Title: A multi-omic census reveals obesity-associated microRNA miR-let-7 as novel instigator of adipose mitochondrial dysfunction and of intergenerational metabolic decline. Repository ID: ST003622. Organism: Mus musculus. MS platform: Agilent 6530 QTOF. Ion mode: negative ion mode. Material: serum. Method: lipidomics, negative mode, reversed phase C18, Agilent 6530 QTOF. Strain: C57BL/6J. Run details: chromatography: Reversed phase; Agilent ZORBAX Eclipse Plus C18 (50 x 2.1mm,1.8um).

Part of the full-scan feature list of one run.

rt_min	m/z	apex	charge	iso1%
9.17	285.023	1.2e3	-	-
9.18	202.032	1.2e3	-	-
9.18	353.203	1.9e3	-	-
9.18	337.225	1.2e3	-	-
9.19	101.000	2.1e3	-	-
9.19	379.089	1.1e3	-	-
9.19	139.007	1.1e3	-	-
9.21	752.711	2.4e3	1	58
9.21	225.017	1.5e3	-	-
9.21	202.029	1.4e3	-	-
9.21	383.168	1.3e3	-	-
9.22	309.173	2.2e3	-	-
9.22	277.182	1.7e3	-	-
9.22	146.970	1.2e3	-	-
9.23	227.199	1.1e3	-	-
9.23	269.240	1.1e3	-	-
9.23	792.858	1.7e3	-	-
9.23	753.710	1.5e3	-	-
9.24	301.007	1.4e3	-	-
9.25	396.981	1.1e3	-	-
9.26	520.965	1.6e3	-	-
9.26	478.989	1.3e3	-	-
9.26	785.700	1.2e3	-	-
9.26	720.684	1.2e3	-	-
9.26	401.135	1.2e3	-	-
9.27	192.956	1.3e3	-	-
9.27	758.675	1.2e3	1	57
9.27	782.722	2.7e3	1	60
9.27	217.121	2.6e3	-	-
9.27	722.700	2.3e3	1	53
9.27	155.003	2.2e3	-	-
9.27	101.004	2.1e3	-	-
9.27	454.120	1.5e3	-	-
9.28	389.289	1.8e3	-	-
9.28	179.058	1.4e3	-	-
9.28	387.231	1.1e3	-	-
9.29	808.735	2.0e3	-	-
9.29	383.168	1.3e3	-	-
9.29	783.023	1.1e3	-	-
9.30	142.115	1.2e3	-	-
9.30	240.095	1.2e3	-	-
9.30	274.964	1.1e3	-	-
9.30	422.995	1.1e3	-	-
9.31	160.058	1.2e3	-	-
9.32	203.027	1.8e3	-	-
9.32	836.696	1.4e3	-	-
9.32	240.093	1.1e3	-	-
9.32	238.996	1.1e3	-	-
9.32	209.004	2.8e3	-	-
9.32	483.137	1.1e3	-	-
9.33	499.033	1.3e3	-	-
9.34	358.996	2.3e3	-	-
9.34	367.000	1.5e3	-	-
9.34	383.173	1.2e3	-	-
9.34	744.980	1.1e3	-	-
9.35	113.070	2.5e3	-	-
9.35	288.015	1.4e3	-	-
9.36	307.025	1.4e3	-	-
9.36	192.959	1.2e3	-	-
9.36	687.006	1.1e3	-	-
9.36	520.907	1.1e3	-	-
9.37	225.018	1.8e3	-	-
9.37	364.975	1.1e3	-	-
9.38	98.940	1.3e3	-	-
9.38	396.986	1.1e3	-	-
9.39	220.997	1.9e3	-	-
9.39	159.076	1.9e3	-	-
9.39	202.985	1.2e3	-	-
9.40	605.002	1.3e3	-	-
9.41	341.106	1.8e3	-	-
9.41	454.117	1.6e3	-	-
9.41	482.152	1.5e3	-	-
9.41	489.283	1.4e3	-	-
9.41	387.189	1.4e3	-	-
9.41	240.097	1.2e3	-	-
9.42	400.145	2.6e3	-	-
9.42	401.131	1.2e3	-	-
9.42	1037.006	1.1e3	-	-
9.44	520.966	1.4e3	-	-
9.45	400.145	2.6e3	-	-
9.45	277.182	1.9e3	-	-
9.45	307.030	1.5e3	-	-
9.45	297.085	1.4e3	-	-
9.46	195.083	1.1e3	-	-
9.46	415.301	1.1e3	-	-
9.47	256.235	1.8e3	-	-
9.47	767.729	1.6e3	-	-
9.47	687.000	1.1e3	-	-
9.47	233.030	1.1e3	-	-
9.48	449.000	2.6e3	-	-
9.48	337.228	1.3e3	-	-
9.49	766.727	2.6e3	-	-
9.49	288.016	1.4e3	-	-
9.49	390.000	1.2e3	-	-
9.49	772.993	1.1e3	-	-
9.50	520.963	1.5e3	-	-
9.50	352.212	1.2e3	-	-
9.51	253.030	1.8e3	-	-
9.51	365.028	1.9e3	-	-
9.51	766.980	1.3e3	-	-
9.51	396.983	1.1e3	-	-
9.51	745.008	1.1e3	-	-
9.52	283.033	2.4e3	-	-
9.52	307.025	1.6e3	-	-
9.52	736.712	1.3e3	-	-
9.52	234.975	1.2e3	-	-
9.52	274.962	1.0e3	-	-
9.53	423.132	1.4e3	-	-
9.53	687.008	1.2e3	-	-
9.54	387.187	1.4e3	-	-
9.54	403.119	1.4e3	-	-
9.54	415.304	1.3e3	-	-
9.54	499.027	1.3e3	-	-
9.54	159.110	1.1e3	-	-
9.55	796.735	1.8e3	-	-
9.55	181.069	1.4e3	-	-
9.55	240.098	1.2e3	-	-
9.56	311.167	1.4e3	-	-
9.56	581.019	1.2e3	-	-
9.56	160.058	1.2e3	-	-
9.56	397.227	1.0e3	-	-
9.56	142.116	1.1e3	-	-
9.57	238.997	1.2e3	-	-
9.58	301.009	1.4e3	-	-
9.58	225.993	1.3e3	-	-
9.58	240.092	1.2e3	-	-
9.59	265.147	2.7e3	-	-
9.59	157.081	1.1e3	-	-
9.60	217.122	2.6e3	-	-
9.60	356.965	1.4e3	-	-
9.61	240.978	1.5e3	-	-
9.61	225.016	1.9e3	-	-
9.61	605.001	1.4e3	-	-
9.62	233.027	1.1e3	-	-
9.63	240.097	1.4e3	-	-
9.63	159.112	1.1e3	-	-
9.64	269.088	2.5e3	-	-
9.64	98.941	1.3e3	-	-
9.64	160.055	1.1e3	-	-
9.65	197.962	1.7e3	-	-
9.65	225.996	1.2e3	-	-
9.66	219.005	1.9e3	-	-
9.66	240.093	1.1e3	-	-
9.66	440.998	1.8e3	-	-
9.66	269.244	1.2e3	-	-
9.66	381.227	1.1e3	-	-
9.67	113.988	2.1e3	-	-
9.67	520.906	1.2e3	-	-
9.67	325.184	1.1e3	-	-
9.67	274.967	1.1e3	-	-
9.68	341.109	2.2e3	-	-
9.68	447.029	1.8e3	-	-
9.68	202.031	1.5e3	-	-
9.68	482.150	1.5e3	-	-
9.68	198.974	1.4e3	-	-
9.68	499.035	1.3e3	-	-
9.69	387.193	1.7e3	-	-
9.69	389.027	1.4e3	-	-
9.69	731.016	1.1e3	-	-
9.70	219.002	1.2e3	-	-
9.71	282.973	1.1e3	-	-
9.71	307.027	1.3e3	-	-
9.71	401.136	1.2e3	-	-
9.71	383.011	1.1e3	-	-
9.71	160.057	1.1e3	-	-
9.72	155.000	2.8e3	-	-
9.72	225.016	1.7e3	-	-
9.72	745.000	1.2e3	-	-
9.72	378.096	1.1e3	-	-
9.72	182.991	1.1e3	-	-
9.72	464.134	1.0e3	-	-
9.73	605.007	1.3e3	-	-
9.73	467.299	1.1e3	-	-
9.74	634.037	1.7e3	-	-
9.74	288.010	1.6e3	-	-
9.74	240.096	1.3e3	-	-
9.74	687.000	1.2e3	-	-
9.74	775.613	1.1e3	-	-
9.74	203.100	1.1e3	-	-
9.75	220.999	1.4e3	-	-
9.75	146.971	1.1e3	-	-
9.76	367.002	1.5e3	-	-
9.76	375.177	1.4e3	-	-
9.76	520.906	1.1e3	-	-
9.76	422.994	1.1e3	-	-
9.76	949.008	1.1e3	-	-
9.77	810.753	2.2e3	1	70
9.77	341.107	1.7e3	-	-
9.77	311.167	1.3e3	-	-
9.77	352.212	1.3e3	-	-
9.77	415.301	1.2e3	-	-
9.77	325.182	1.0e3	-	-
9.78	766.728	2.3e3	1	46
9.78	485.006	2.0e3	-	-
9.78	750.730	1.8e3	1	50
9.78	489.283	1.5e3	-	-
9.78	864.732	1.4e3	1	58
9.79	642.994	1.5e3	-	-
9.79	833.009	1.4e3	-	-
9.80	447.027	1.9e3	-	-
